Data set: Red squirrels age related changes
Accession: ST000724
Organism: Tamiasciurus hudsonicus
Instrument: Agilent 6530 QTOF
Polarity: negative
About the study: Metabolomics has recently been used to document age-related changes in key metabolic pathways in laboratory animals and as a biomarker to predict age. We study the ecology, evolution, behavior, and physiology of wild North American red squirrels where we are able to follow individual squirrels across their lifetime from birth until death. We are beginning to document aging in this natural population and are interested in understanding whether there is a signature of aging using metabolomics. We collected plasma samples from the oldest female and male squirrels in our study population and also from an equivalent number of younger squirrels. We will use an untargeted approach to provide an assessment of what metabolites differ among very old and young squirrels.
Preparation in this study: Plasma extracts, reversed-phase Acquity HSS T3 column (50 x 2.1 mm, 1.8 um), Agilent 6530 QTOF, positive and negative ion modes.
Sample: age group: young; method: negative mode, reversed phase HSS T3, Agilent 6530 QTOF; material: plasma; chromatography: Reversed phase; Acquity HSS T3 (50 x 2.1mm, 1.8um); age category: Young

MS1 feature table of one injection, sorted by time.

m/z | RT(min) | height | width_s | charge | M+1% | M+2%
222.015 | 5.46 | 2.0e3 | 9 | - | - | -
359.034 | 5.47 | 3.1e3 | 4 | - | - | -
264.907 | 5.47 | 2.5e3 | 6 | - | - | -
263.901 | 5.47 | 2.1e3 | 7 | - | - | -
365.052 | 5.47 | 1.5e3 | 4 | - | - | -
226.933 | 5.47 | 1.3e3 | 6 | - | - | -
262.977 | 5.47 | 1.2e3 | 6 | - | - | -
131.071 | 5.47 | 5.3e3 | 5 | 1 | 8 | -
262.910 | 5.47 | 3.4e3 | 7 | - | - | -
256.967 | 5.48 | 1.6e3 | 4 | - | - | -
163.039 | 5.50 | 6.3e3 | 11 | 1 | 13 | 7
203.092 | 5.51 | 3.2e3 | 6 | - | - | -
91.055 | 5.53 | 1.5e3 | 8 | - | - | -
242.946 | 5.56 | 1.3e3 | 7 | - | - | -
361.097 | 5.59 | 1.7e3 | 10 | 1 | 19 | -
363.144 | 5.60 | 1.9e3 | 6 | 1 | 21 | -
199.058 | 5.64 | 3.2e3 | 5 | - | - | -
467.132 | 5.65 | 1.3e3 | 5 | - | - | -
159.067 | 5.66 | 1.6e3 | 4 | - | - | -
59.015 | 5.66 | 1.6e3 | 5 | - | - | -
189.029 | 5.66 | 1.5e3 | 5 | - | - | -
343.067 | 5.69 | 2.0e3 | 7 | - | - | -
336.073 | 5.73 | 1.2e3 | 7 | - | - | -
260.053 | 5.76 | 6.2e3 | 6 | 1 | 17 | -
162.838 | 5.76 | 5.2e3 | 8 | - | - | -
250.025 | 5.76 | 3.1e3 | 5 | - | - | -
255.822 | 5.76 | 2.4e3 | 19 | - | - | -
257.819 | 5.76 | 2.1e3 | 50 | - | - | -
385.140 | 5.76 | 1.2e3 | 5 | - | - | -
328.043 | 5.76 | 1.2e3 | 7 | - | - | -
160.841 | 5.77 | 5.8e3 | 13 | - | - | -
299.077 | 5.77 | 3.6e3 | 7 | 1 | 17 | -
228.043 | 5.77 | 2.7e3 | 5 | 1 | 16 | 32
164.836 | 5.77 | 1.8e3 | 14 | - | - | -
175.038 | 5.77 | 2.0e3 | 7 | - | - | -
74.025 | 5.77 | 1.7e3 | 5 | - | - | -
151.039 | 5.80 | 2.2e3 | 5 | - | - | -
250.070 | 5.83 | 3.7e3 | 6 | 1 | 18 | -
363.110 | 5.84 | 1.3e3 | 6 | - | - | -
181.047 | 5.87 | 2.8e3 | 4 | - | - | -
233.007 | 5.89 | 3.6e3 | 6 | - | - | -
222.978 | 5.89 | 1.9e3 | 8 | - | - | -
121.029 | 5.90 | 3.7e3 | 6 | - | - | -
224.092 | 5.92 | 2.9e3 | 5 | - | - | -
188.092 | 5.93 | 2.1e3 | 6 | - | - | -
242.943 | 5.95 | 1.4e3 | 72 | - | - | -
173.081 | 5.96 | 1.3e3 | 5 | - | - | -
399.093 | 5.97 | 2.2e3 | 6 | 1 | 27 | -
207.930 | 5.98 | 1.2e3 | 61 | - | - | -
161.045 | 6.00 | 2.0e3 | 21 | - | - | -
164.928 | 6.08 | 1.7e3 | 43 | - | - | -
170.081 | 6.08 | 1.2e3 | 4 | - | - | -
242.945 | 6.28 | 1.2e3 | 10 | - | - | -
419.060 | 6.29 | 2.2e3 | 7 | 1 | 26 | -
221.045 | 6.31 | 1.5e3 | 7 | - | - | -
189.028 | 6.32 | 1.2e3 | 4 | - | - | -
207.051 | 6.34 | 1.7e3 | 146 | - | - | -
197.023 | 6.37 | 1.2e3 | 26 | - | - | -
215.032 | 6.38 | 1.5e3 | 48 | - | - | -
164.930 | 6.38 | 1.4e3 | 5 | - | - | -
145.087 | 6.40 | 1.5e3 | 4 | - | - | -
135.044 | 6.42 | 1.5e3 | 5 | - | - | -
158.082 | 6.47 | 1.4e3 | 7 | - | - | -
397.105 | 6.49 | 3.6e3 | 6 | 1 | 27 | 32
429.117 | 6.49 | 2.4e3 | 5 | 1 | 34 | -
419.089 | 6.49 | 1.4e3 | 5 | - | - | -
203.092 | 6.52 | 3.2e3 | 5 | 1 | 14 | -
185.081 | 6.53 | 1.4e3 | 4 | - | - | -
199.058 | 6.55 | 3.3e3 | 5 | - | - | -
189.030 | 6.56 | 2.0e3 | 6 | - | - | -
129.056 | 6.56 | 1.2e3 | 15 | - | - | -
249.087 | 6.59 | 4.6e3 | 6 | 1 | 21 | -
957.970 | 6.59 | 1.2e3 | 227 | - | - | -
178.977 | 6.60 | 2.5e3 | 223 | - | - | -
233.042 | 6.65 | 3.6e3 | 6 | - | - | -
59.015 | 6.65 | 1.5e3 | 4 | - | - | -
223.014 | 6.66 | 2.4e3 | 5 | - | - | -
190.926 | 6.66 | 1.2e3 | 8 | - | - | -
317.117 | 6.69 | 1.3e3 | 5 | - | - | -
403.092 | 6.72 | 1.9e3 | 5 | 1 | 28 | 45
283.134 | 6.73 | 4.9e3 | 5 | 1 | 23 | -
381.111 | 6.73 | 4.5e3 | 5 | 1 | 22 | 44
413.122 | 6.73 | 4.0e3 | 5 | 1 | 30 | -
239.143 | 6.73 | 1.6e3 | 5 | - | - | -
242.944 | 6.81 | 1.5e3 | 11 | - | - | -
241.118 | 6.81 | 1.4e3 | 7 | - | - | -
283.083 | 6.82 | 2.8e3 | 6 | 1 | 20 | -
179.055 | 6.82 | 1.4e3 | 61 | - | - | -
264.123 | 6.82 | 1.4e3 | 4 | - | - | -
273.091 | 6.85 | 1.2e3 | 5 | - | - | -
207.931 | 6.86 | 1.3e3 | 84 | - | - | -
273.130 | 6.88 | 1.5e3 | 4 | - | - | -
273.135 | 6.92 | 1.4e3 | 4 | - | - | -
140.986 | 6.93 | 3.5e3 | 219 | - | - | -
175.052 | 6.98 | 1.2e3 | 4 | - | - | -
175.054 | 6.99 | 1.2e3 | 4 | - | - | -
197.023 | 7.02 | 1.2e3 | 27 | - | - | -
163.039 | 7.04 | 4.4e3 | 5 | 1 | 10 | -
161.045 | 7.07 | 1.9e3 | 104 | - | - | -
174.956 | 7.08 | 6.2e3 | 188 | - | - | -
207.048 | 7.15 | 1.4e3 | 5 | - | - | -
199.008 | 7.17 | 2.5e3 | 11 | - | - | -
143.071 | 7.18 | 3.2e3 | 8 | - | - | -
310.092 | 7.18 | 1.2e3 | 4 | - | - | -
138.020 | 7.19 | 1.2e3 | 6 | - | - | -
233.042 | 7.21 | 2.0e3 | 5 | - | - | -
159.066 | 7.22 | 2.9e3 | 5 | - | - | -
223.014 | 7.22 | 1.3e3 | 6 | - | - | -
242.943 | 7.24 | 1.4e3 | 32 | - | - | -
207.051 | 7.30 | 1.4e3 | 39 | - | - | -
230.056 | 7.33 | 1.9e3 | 4 | - | - | -
240.085 | 7.33 | 3.4e3 | 5 | - | - | -
130.087 | 7.33 | 1.3e3 | 7 | - | - | -
415.089 | 7.41 | 1.2e3 | 6 | - | - | -
203.092 | 7.43 | 3.6e3 | 4 | 1 | 13 | -
333.112 | 7.43 | 1.5e3 | 4 | - | - | -
164.927 | 7.43 | 1.9e3 | 133 | - | - | -
363.140 | 7.48 | 1.6e3 | 5 | - | - | -
179.044 | 7.51 | 1.7e3 | 11 | - | - | -
342.147 | 7.51 | 1.5e3 | 4 | - | - | -
401.111 | 7.53 | 1.2e3 | 5 | - | - | -
413.122 | 7.55 | 5.4e3 | 5 | 1 | 24 | -
403.094 | 7.55 | 2.6e3 | 5 | 1 | 22 | 34
435.104 | 7.55 | 1.5e3 | 4 | - | - | -
204.066 | 7.56 | 6.4e3 | 6 | 1 | 23 | -
316.997 | 7.59 | 2.5e3 | 13 | - | - | -
222.991 | 7.63 | 1.5e3 | 7 | - | - | -
233.021 | 7.64 | 1.6e3 | 7 | - | - | -
250.010 | 7.66 | 1.3e3 | 7 | - | - | -
207.836 | 7.73 | 2.3e3 | 112 | - | - | -
375.132 | 7.73 | 1.5e3 | 2 | - | - | -
411.106 | 7.73 | 1.2e3 | 4 | - | - | -
421.135 | 7.74 | 2.1e3 | 4 | - | - | -
190.928 | 7.76 | 1.4e3 | 117 | - | - | -
599.167 | 7.77 | 2.6e3 | 8 | 1 | 34 | -
144.045 | 7.80 | 1.9e3 | 6 | - | - | -
102.957 | 7.81 | 1.8e3 | 163 | - | - | -
442.136 | 7.84 | 3.8e3 | 5 | - | - | -
297.099 | 7.85 | 1.9e3 | 6 | - | - | -
469.113 | 7.85 | 1.9e3 | 5 | 1 | 33 | -
257.817 | 7.86 | 1.8e3 | 4 | - | - | -
274.070 | 7.86 | 1.3e3 | 6 | - | - | -
186.113 | 7.87 | 2.7e3 | 5 | - | - | -
215.092 | 7.89 | 1.7e3 | 5 | - | - | -
336.109 | 7.93 | 5.1e3 | 5 | 1 | 19 | -
401.110 | 7.93 | 1.9e3 | 5 | 1 | 20 | -
498.254 | 7.97 | 1.2e3 | 4 | - | - | -
295.082 | 7.99 | 3.9e3 | 5 | 1 | 16 | -
442.136 | 8.01 | 7.3e3 | 5 | 1 | 27 | 7
196.024 | 8.08 | 3.9e3 | 6 | - | - | -
412.088 | 8.08 | 2.7e3 | 5 | 1 | 21 | -
313.082 | 8.09 | 1.7e3 | 5 | - | - | -
257.819 | 8.14 | 2.1e3 | 106 | - | - | -
242.944 | 8.19 | 1.4e3 | 64 | - | - | -
207.051 | 8.23 | 1.5e3 | 14 | - | - | -
205.839 | 8.24 | 2.6e3 | 104 | - | - | -
207.051 | 8.29 | 1.5e3 | 22 | - | - | -
361.097 | 8.30 | 1.9e3 | 9 | - | - | -
303.109 | 8.33 | 1.8e3 | 12 | - | - | -
179.054 | 8.34 | 1.2e3 | 21 | - | - | -
333.101 | 8.38 | 2.3e3 | 8 | - | - | -
575.199 | 8.38 | 1.2e3 | 5 | - | - | -
202.108 | 8.39 | 3.5e3 | 7 | - | - | -
137.024 | 8.40 | 7.1e3 | 7 | 1 | 11 | -
145.086 | 8.43 | 1.5e3 | 8 | - | - | -
263.051 | 8.44 | 1.4e3 | 5 | - | - | -
253.021 | 8.44 | 1.3e3 | 5 | - | - | -
195.063 | 8.45 | 7.3e3 | 5 | - | - | -
303.109 | 8.50 | 1.6e3 | 12 | 1 | 23 | -
207.930 | 8.50 | 1.4e3 | 50 | - | - | -
179.046 | 8.53 | 1.5e3 | 3 | - | - | -
412.090 | 8.56 | 1.4e3 | 5 | - | - | -
242.944 | 8.56 | 1.3e3 | 10 | - | - | -
171.066 | 8.57 | 2.1e3 | 6 | - | - | -
180.973 | 8.57 | 1.9e3 | 188 | - | - | -
174.056 | 8.58 | 1.8e3 | 3 | - | - | -
471.075 | 8.60 | 2.3e3 | 3 | - | - | -
781.226 | 8.61 | 4.5e3 | 2 | - | - | -
481.110 | 8.61 | 4.0e3 | 3 | 1 | 29 | -
404.097 | 8.61 | 2.5e3 | 4 | - | - | -
476.095 | 8.61 | 1.3e3 | 4 | - | - | -
441.123 | 8.62 | 1.5e3 | 10 | - | - | -
831.229 | 8.62 | 1.2e3 | 9 | - | - | -
779.247 | 8.63 | 1.6e3 | 8 | - | - | -
247.118 | 8.63 | 1.5e3 | 6 | - | - | -
817.145 | 8.63 | 5.8e3 | 7 | - | - | -
509.971 | 8.64 | 4.7e3 | 7 | - | - | -
445.062 | 8.64 | 1.5e3 | 6 | 1 | 35 | -
755.244 | 8.64 | 1.4e3 | 5 | 1 | 48 | -
408.130 | 8.65 | 1.9e3 | 7 | 1 | 33 | -
383.283 | 8.65 | 1.4e3 | 5 | - | - | -
694.603 | 8.65 | 1.2e3 | 5 | - | - | -
143.086 | 8.66 | 4.9e3 | 6 | 1 | 17 | -
471.008 | 8.66 | 3.5e3 | 10 | - | - | -
283.133 | 8.66 | 2.7e3 | 6 | 1 | 25 | -
473.004 | 8.66 | 2.4e3 | 10 | 1 | 31 | -
820.143 | 8.66 | 2.3e3 | 7 | 1 | 42 | -
729.233 | 8.66 | 1.6e3 | 5 | 1 | 51 | 28
832.225 | 8.66 | 1.3e3 | 8 | - | - | -
391.140 | 8.67 | 5.6e3 | 6 | 1 | 19 | -
